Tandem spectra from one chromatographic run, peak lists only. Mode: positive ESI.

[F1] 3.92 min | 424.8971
[
  mz 90.9767 rel_int 100
  mz 91.8913 rel_int 6
  mz 189.9558 rel_int 4
  mz 195.2017 rel_int 4
  mz 220.9347 rel_int 75
  mz 288.9222 rel_int 37
  mz 343.2713 rel_int 4
]

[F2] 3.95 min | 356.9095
[
  mz 90.9767 rel_int 100
  mz 220.9348 rel_int 65
  mz 288.9222 rel_int 28
]

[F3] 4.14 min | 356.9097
[
  mz 80.9481 rel_int 4
  mz 90.9767 rel_int 100
  mz 220.9348 rel_int 68
  mz 288.9224 rel_int 25
]

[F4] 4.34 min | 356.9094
[
  mz 90.9767 rel_int 100
  mz 220.9346 rel_int 65
  mz 288.9219 rel_int 16
]

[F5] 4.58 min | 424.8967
[
  mz 69.9104 rel_int 4
  mz 90.9768 rel_int 100
  mz 107.9672 rel_int 5
  mz 143.0680 rel_int 4
  mz 220.9349 rel_int 68
  mz 288.9219 rel_int 32
  mz 317.7170 rel_int 5
]

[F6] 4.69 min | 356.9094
[
  mz 90.9767 rel_int 100
  mz 220.9349 rel_int 55
  mz 288.9222 rel_int 21
]

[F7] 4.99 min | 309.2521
[
  mz 62.9158 rel_int 2
  mz 66.9914 rel_int 2
  mz 90.9767 rel_int 16
  mz 104.8985 rel_int 2
  mz 172.0618 rel_int 2
  mz 196.2069 rel_int 3
  mz 196.8427 rel_int 2
  mz 247.7247 rel_int 2
  mz 257.8767 rel_int 3
  mz 309.2517 rel_int 100
]

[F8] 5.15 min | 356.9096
[
  mz 90.9768 rel_int 100
  mz 220.9349 rel_int 65
  mz 288.9222 rel_int 23
  mz 296.2953 rel_int 10
]

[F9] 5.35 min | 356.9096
[
  mz 90.9767 rel_int 100
  mz 220.9347 rel_int 61
  mz 288.9219 rel_int 26
]

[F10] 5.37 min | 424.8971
[
  mz 90.9767 rel_int 100
  mz 220.9348 rel_int 49
  mz 288.9223 rel_int 38
]

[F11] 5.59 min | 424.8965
[
  mz 80.9480 rel_int 4
  mz 89.0596 rel_int 6
  mz 90.9767 rel_int 100
  mz 92.9809 rel_int 4
  mz 220.9349 rel_int 56
  mz 288.9219 rel_int 30
  mz 357.1477 rel_int 5
  mz 419.6726 rel_int 4
]

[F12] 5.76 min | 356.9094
[
  mz 89.0599 rel_int 5
  mz 90.9767 rel_int 100
  mz 91.8919 rel_int 6
  mz 220.9347 rel_int 59
  mz 288.9220 rel_int 27
]

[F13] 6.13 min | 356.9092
[
  mz 90.9767 rel_int 100
  mz 211.0083 rel_int 4
  mz 220.9349 rel_int 51
  mz 240.0948 rel_int 5
  mz 246.9272 rel_int 4
  mz 257.0628 rel_int 4
  mz 284.9361 rel_int 5
  mz 288.9227 rel_int 20
  mz 294.0884 rel_int 4
  mz 308.1070 rel_int 5
]

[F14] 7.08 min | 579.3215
[
  mz 90.9767 rel_int 12
  mz 91.8922 rel_int 5
  mz 226.9509 rel_int 6
  mz 237.8041 rel_int 5
  mz 258.2500 rel_int 6
  mz 350.1761 rel_int 6
  mz 435.7608 rel_int 6
  mz 443.3477 rel_int 100
  mz 444.3507 rel_int 26
  mz 543.4896 rel_int 5
]

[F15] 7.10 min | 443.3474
[
  mz 62.9823 rel_int 4
  mz 90.9767 rel_int 14
  mz 117.8380 rel_int 1
  mz 158.9643 rel_int 4
  mz 184.8896 rel_int 2
  mz 226.9521 rel_int 1
  mz 260.8893 rel_int 1
  mz 291.2035 rel_int 1
  mz 374.9630 rel_int 1
  mz 443.3475 rel_int 100
]

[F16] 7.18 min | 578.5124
[
  mz 90.9767 rel_int 15
  mz 101.0267 rel_int 7
  mz 124.0193 rel_int 6
  mz 124.9122 rel_int 6
  mz 225.1630 rel_int 7
  mz 264.1022 rel_int 6
  mz 383.7428 rel_int 8
  mz 443.3472 rel_int 49
  mz 444.3494 rel_int 13
  mz 578.5120 rel_int 100
]

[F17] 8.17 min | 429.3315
[
  mz 62.9821 rel_int 5
  mz 90.9769 rel_int 8
  mz 91.8905 rel_int 6
  mz 153.9890 rel_int 5
  mz 160.9918 rel_int 6
  mz 165.0912 rel_int 14
  mz 169.1518 rel_int 5
  mz 369.2964 rel_int 6
  mz 392.6664 rel_int 6
  mz 429.3318 rel_int 100
]

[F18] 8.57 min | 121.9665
[
  mz 56.9653 rel_int 26
  mz 62.9295 rel_int 8
  mz 70.0129 rel_int 47
  mz 79.0181 rel_int 100
  mz 88.0232 rel_int 24
  mz 121.9664 rel_int 12
]

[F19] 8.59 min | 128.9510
[
  mz 77.9990 rel_int 33
  mz 86.0065 rel_int 8
  mz 87.0042 rel_int 100
  mz 96.0094 rel_int 5
  mz 111.9685 rel_int 5
  mz 113.9639 rel_int 58
]

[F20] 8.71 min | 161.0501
[
  mz 72.9374 rel_int 22
  mz 84.9599 rel_int 52
  mz 90.9477 rel_int 20
  mz 113.9639 rel_int 100
  mz 114.9565 rel_int 17
  mz 114.9644 rel_int 18
  mz 116.9717 rel_int 22
  mz 117.9799 rel_int 22
  mz 131.9746 rel_int 39
  mz 138.0346 rel_int 68
]

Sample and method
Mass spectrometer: Q Exactive
Run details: blank or medium control
Study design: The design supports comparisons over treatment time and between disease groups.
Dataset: Untargeted Metabolomics Samples UCSD
